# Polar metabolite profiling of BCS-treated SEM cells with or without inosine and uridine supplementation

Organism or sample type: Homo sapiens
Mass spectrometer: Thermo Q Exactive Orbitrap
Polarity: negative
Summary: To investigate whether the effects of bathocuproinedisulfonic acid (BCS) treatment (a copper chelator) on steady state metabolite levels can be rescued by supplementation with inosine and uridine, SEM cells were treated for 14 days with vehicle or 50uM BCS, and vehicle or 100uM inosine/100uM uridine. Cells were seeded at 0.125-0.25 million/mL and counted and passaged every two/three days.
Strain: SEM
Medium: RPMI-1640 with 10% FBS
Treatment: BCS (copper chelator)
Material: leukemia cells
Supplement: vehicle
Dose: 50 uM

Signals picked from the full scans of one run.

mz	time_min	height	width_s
148.956	11.06	1.9e6	13
96.960	11.15	2.0e6	8
409.043	11.23	5.9e6	25
96.960	11.27	3.4e6	18
191.021	11.43	1.4e7	19
391.033	11.45	3.6e6	30
154.016	11.45	3.4e6	18
482.961	11.47	2.4e6	20
96.960	11.57	2.5e6	35
363.038	11.73	9.2e6	20
94.981	11.73	3.2e6	5
362.041	11.73	2.2e6	21
381.048	11.75	1.8e7	17
380.052	11.75	4.7e6	17
197.976	11.81	2.0e6	21
304.079	11.83	2.9e6	12
153.998	11.87	9.3e7	9
106.997	11.87	6.1e6	14
197.987	11.89	4.8e8	20
124.000	11.89	1.2e7	21
173.010	11.89	7.7e6	17
129.021	11.89	7.4e6	20
151.995	11.89	2.4e6	20
152.990	11.91	6.6e6	19
108.005	11.91	2.3e6	15
122.992	11.93	2.9e6	18
197.978	11.94	2.8e6	22
110.992	11.94	1.9e6	20
213.982	12.00	4.7e6	38
116.984	12.04	3.1e6	7
135.031	12.18	3.2e6	17
427.054	12.18	2.2e6	35
116.984	12.28	9.1e6	24
337.041	12.28	5.4e6	17
94.981	12.36	3.4e6	24
189.005	12.56	9.0e6	14
135.031	12.60	3.0e6	24
94.981	12.68	3.3e6	13
347.026	12.70	1.5e7	17
135.031	12.90	3.5e6	71
257.981	12.90	2.0e6	5
127.005	12.94	5.2e6	20
337.041	13.04	7.0e6	14
320.063	13.12	7.8e6	13
302.052	13.12	3.3e6	14
94.981	13.30	3.4e6	39
289.020	13.32	3.2e6	17
94.981	13.48	3.3e6	8
94.981	13.62	3.2e6	6
347.026	13.75	7.0e6	19
94.981	13.87	3.4e6	19
173.105	14.06	3.5e6	25
94.981	14.12	3.2e6	6
94.981	14.28	3.3e6	18
94.981	14.52	3.2e6	15
94.981	14.97	3.3e6	8
410.960	15.07	1.7e7	24
94.981	15.11	3.3e6	8
94.981	15.74	3.3e6	11
94.981	15.98	3.2e6	12
94.981	16.22	3.1e6	6
94.981	16.43	3.1e6	12
94.981	16.61	3.2e6	5
94.981	16.77	3.1e6	13
94.981	17.08	3.2e6	30
